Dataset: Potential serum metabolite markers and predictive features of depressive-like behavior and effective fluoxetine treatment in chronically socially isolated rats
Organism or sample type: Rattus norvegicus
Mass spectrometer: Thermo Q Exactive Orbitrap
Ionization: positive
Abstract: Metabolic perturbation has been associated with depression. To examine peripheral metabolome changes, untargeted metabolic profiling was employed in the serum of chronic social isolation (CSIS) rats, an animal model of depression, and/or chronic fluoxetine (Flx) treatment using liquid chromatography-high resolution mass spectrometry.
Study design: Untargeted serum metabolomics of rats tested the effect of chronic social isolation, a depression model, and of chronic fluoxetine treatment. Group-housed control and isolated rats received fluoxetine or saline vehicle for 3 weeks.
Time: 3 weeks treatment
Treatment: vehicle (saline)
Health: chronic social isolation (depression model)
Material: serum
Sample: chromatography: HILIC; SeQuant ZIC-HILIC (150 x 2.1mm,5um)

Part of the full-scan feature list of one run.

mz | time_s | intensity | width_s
717.8799 | 671 | 2.1e5 | 39
710.3701 | 671 | 1.9e5 | 39
124.7235 | 671 | 1.2e5 | 42
133.0000 | 671 | 1.1e5 | 13
291.1657 | 671 | 1.1e5 | 39
82.9447 | 671 | 8.2e4 | 23
270.9769 | 674 | 1.6e6 | 49
91.9798 | 674 | 1.4e6 | 39
364.9297 | 674 | 1.2e6 | 42
158.9707 | 674 | 4.2e5 | 49
601.3831 | 674 | 3.5e5 | 45
610.9129 | 674 | 3.3e5 | 45
873.8316 | 674 | 3.1e5 | 32
498.9381 | 674 | 2.9e5 | 39
105.0337 | 674 | 1.9e5 | 32
676.3780 | 674 | 1.8e5 | 23
446.9325 | 674 | 1.6e5 | 45
846.3456 | 674 | 1.4e5 | 36
165.0325 | 677 | 1.6e6 | 10
707.9270 | 677 | 1.5e6 | 10
199.9903 | 677 | 1.5e6 | 42
175.0451 | 677 | 1.2e6 | 10
724.3824 | 677 | 1.2e6 | 10
94.0619 | 677 | 1.1e6 | 10
881.8784 | 677 | 1.1e6 | 10
826.3643 | 677 | 9.6e5 | 10
64.0186 | 677 | 9.3e5 | 20
724.8822 | 677 | 4.6e5 | 19
64.0099 | 677 | 4.2e5 | 16
894.3530 | 677 | 3.8e5 | 10
64.0226 | 677 | 3.4e5 | 19
64.0196 | 677 | 3.0e5 | 36
106.0483 | 677 | 2.7e5 | 23
792.8665 | 677 | 2.3e5 | 29
132.0081 | 677 | 2.0e5 | 23
662.9039 | 677 | 1.5e5 | 36
458.9441 | 677 | 1.5e5 | 45
64.0139 | 681 | 1.7e6 | 16
91.0581 | 681 | 1.6e6 | 13
226.9394 | 681 | 1.5e6 | 42
90.9735 | 681 | 1.1e6 | 29
65.0128 | 681 | 1.1e6 | 46
158.9571 | 681 | 6.8e5 | 42
74.0599 | 681 | 6.4e5 | 19
160.9680 | 681 | 6.3e5 | 45
773.3814 | 681 | 4.6e5 | 10
64.0219 | 681 | 3.1e5 | 32
125.0758 | 681 | 2.7e5 | 16
121.0686 | 681 | 2.6e5 | 10
105.0300 | 681 | 2.5e5 | 29
64.0212 | 681 | 2.4e5 | 39
690.8893 | 681 | 2.4e5 | 13
131.9978 | 681 | 2.3e5 | 29
160.0341 | 681 | 1.5e5 | 36
83.0214 | 681 | 8.0e4 | 13
175.1074 | 684 | 1.4e6 | 13
105.0460 | 684 | 1.4e6 | 36
62.9865 | 684 | 1.1e6 | 19
222.0457 | 684 | 1.1e6 | 10
177.0743 | 684 | 9.9e5 | 10
355.0456 | 684 | 8.0e5 | 13
635.3767 | 684 | 7.6e5 | 36
430.8821 | 684 | 4.4e5 | 42
362.9492 | 684 | 4.1e5 | 29
294.9209 | 684 | 3.6e5 | 42
377.9443 | 684 | 3.0e5 | 39
573.8948 | 684 | 2.8e5 | 36
785.8675 | 684 | 2.0e5 | 42
134.0072 | 684 | 1.8e5 | 45
73.7333 | 684 | 1.4e5 | 45
464.9064 | 684 | 1.4e5 | 32
433.9205 | 684 | 1.4e5 | 32
149.0183 | 684 | 1.2e5 | 45
90.9997 | 684 | 1.1e5 | 36
90.9533 | 684 | 1.0e5 | 39
600.8810 | 687 | 1.6e6 | 39
839.3376 | 687 | 6.0e5 | 26
154.0563 | 687 | 6.0e5 | 13
873.3316 | 687 | 5.0e5 | 36
64.0102 | 687 | 2.5e5 | 42
166.0853 | 687 | 2.0e5 | 29
64.0246 | 687 | 1.4e5 | 39
390.9564 | 687 | 1.1e5 | 36
105.0578 | 687 | 6.3e4 | 32
852.8517 | 690 | 9.3e5 | 39
703.3638 | 690 | 9.2e5 | 36
771.3504 | 690 | 8.8e5 | 26
737.3573 | 690 | 8.5e5 | 39
743.8630 | 690 | 8.3e5 | 26
777.8571 | 690 | 8.3e5 | 36
811.8509 | 690 | 7.9e5 | 36
704.8663 | 690 | 7.4e5 | 39
709.8694 | 690 | 7.0e5 | 36
669.3701 | 690 | 7.0e5 | 39
675.8757 | 690 | 6.7e5 | 26
294.9316 | 690 | 6.5e5 | 39
474.9391 | 690 | 5.6e5 | 49
78.0946 | 690 | 5.5e5 | 29
607.8888 | 690 | 4.5e5 | 39
85.6487 | 690 | 4.2e5 | 16
879.8374 | 690 | 3.8e5 | 36
778.3583 | 690 | 3.7e5 | 29
678.8998 | 690 | 3.1e5 | 29
90.9808 | 690 | 3.0e5 | 39
105.0485 | 690 | 2.5e5 | 42
93.2027 | 690 | 2.4e5 | 29
107.7266 | 690 | 2.0e5 | 42
132.9870 | 690 | 2.0e5 | 36
594.9183 | 690 | 1.9e5 | 36
242.0750 | 690 | 1.9e5 | 98
362.8956 | 690 | 1.8e5 | 42
744.3640 | 690 | 1.8e5 | 36
91.9494 | 690 | 1.7e5 | 52
158.9516 | 690 | 1.7e5 | 42
692.8327 | 690 | 1.5e5 | 42
526.9316 | 690 | 1.5e5 | 32
533.3955 | 690 | 9.0e4 | 23
805.3443 | 694 | 9.7e5 | 36
641.8821 | 694 | 4.8e5 | 36
532.8941 | 694 | 3.9e5 | 36
567.3890 | 694 | 2.6e5 | 36
105.0503 | 694 | 1.7e5 | 39
105.0538 | 697 | 1.8e5 | 39
226.9896 | 697 | 1.5e5 | 42
218.9195 | 697 | 1.1e5 | 23
140.0679 | 700 | 1.1e6 | 23
90.9796 | 700 | 6.9e5 | 39
78.0947 | 700 | 3.2e5 | 13
90.9815 | 700 | 2.0e5 | 20
730.8909 | 700 | 1.6e5 | 42
105.0313 | 700 | 1.3e5 | 49
226.9860 | 700 | 1.2e5 | 32
168.0385 | 700 | 1.1e5 | 317
689.9163 | 703 | 1.5e6 | 10
130.0497 | 703 | 1.5e6 | 10
260.0111 | 703 | 9.7e5 | 10
240.0781 | 703 | 4.2e5 | 108
146.9801 | 703 | 2.8e5 | 29
826.8939 | 703 | 2.0e5 | 10
746.8875 | 703 | 1.5e5 | 26
174.0138 | 703 | 9.3e4 | 23
223.1060 | 703 | 5.7e4 | 62
231.1698 | 707 | 9.6e5 | 13
130.0691 | 707 | 7.8e5 | 10
105.0467 | 707 | 5.3e5 | 42
217.1042 | 707 | 3.5e5 | 55
365.1050 | 707 | 3.3e5 | 10
433.0918 | 707 | 1.7e5 | 10
83.0518 | 707 | 1.0e5 | 23
316.9829 | 707 | 9.9e4 | 33
874.9493 | 710 | 1.2e6 | 13
885.9404 | 710 | 9.2e5 | 13
60.0558 | 710 | 3.0e5 | 39
124.0999 | 710 | 1.3e5 | 237
124.0390 | 710 | 1.1e5 | 29
131.0813 | 710 | 8.7e4 | 29
863.9578 | 713 | 8.3e5 | 13
852.9670 | 713 | 7.0e5 | 13
83.0576 | 713 | 4.6e5 | 29
130.0611 | 713 | 1.0e5 | 29
83.0681 | 713 | 8.5e4 | 33
186.1056 | 716 | 4.6e5 | 13
191.1022 | 716 | 2.6e5 | 20
235.0661 | 716 | 2.1e5 | 13
371.0406 | 716 | 8.8e4 | 23
495.0649 | 720 | 1.5e6 | 10
148.0732 | 720 | 1.2e6 | 10
152.0315 | 720 | 1.1e6 | 10
113.1071 | 720 | 8.0e5 | 23
192.0370 | 720 | 7.6e5 | 13
132.0539 | 720 | 6.6e5 | 20
255.9773 | 720 | 6.4e5 | 13
207.0136 | 720 | 2.4e5 | 13
80.0494 | 720 | 1.8e5 | 20
125.0707 | 720 | 1.5e5 | 13
132.0561 | 720 | 1.5e5 | 16
82.0650 | 720 | 1.4e5 | 10
115.0694 | 720 | 7.6e4 | 39
208.0601 | 720 | 6.8e4 | 79
117.0656 | 723 | 8.8e5 | 13
79.0429 | 723 | 8.5e5 | 10
102.0548 | 723 | 7.2e5 | 23
61.0398 | 723 | 4.8e5 | 39
242.0216 | 723 | 1.1e5 | 13
239.0132 | 726 | 1.1e5 | 29
241.0288 | 726 | 7.3e4 | 52
240.1052 | 726 | 6.9e4 | 23
83.0683 | 726 | 6.4e4 | 36
156.0718 | 726 | 5.4e4 | 72
120.0653 | 730 | 1.2e6 | 36
88.0755 | 730 | 6.3e5 | 16
86.0962 | 730 | 5.4e5 | 145
72.0807 | 730 | 5.3e5 | 95
146.0809 | 730 | 4.6e5 | 36
173.0781 | 730 | 4.0e5 | 148
144.1017 | 730 | 3.9e5 | 66
218.0007 | 730 | 3.2e5 | 10
518.3206 | 730 | 2.1e5 | 23
220.0883 | 730 | 9.9e4 | 363
546.3514 | 730 | 9.0e4 | 20
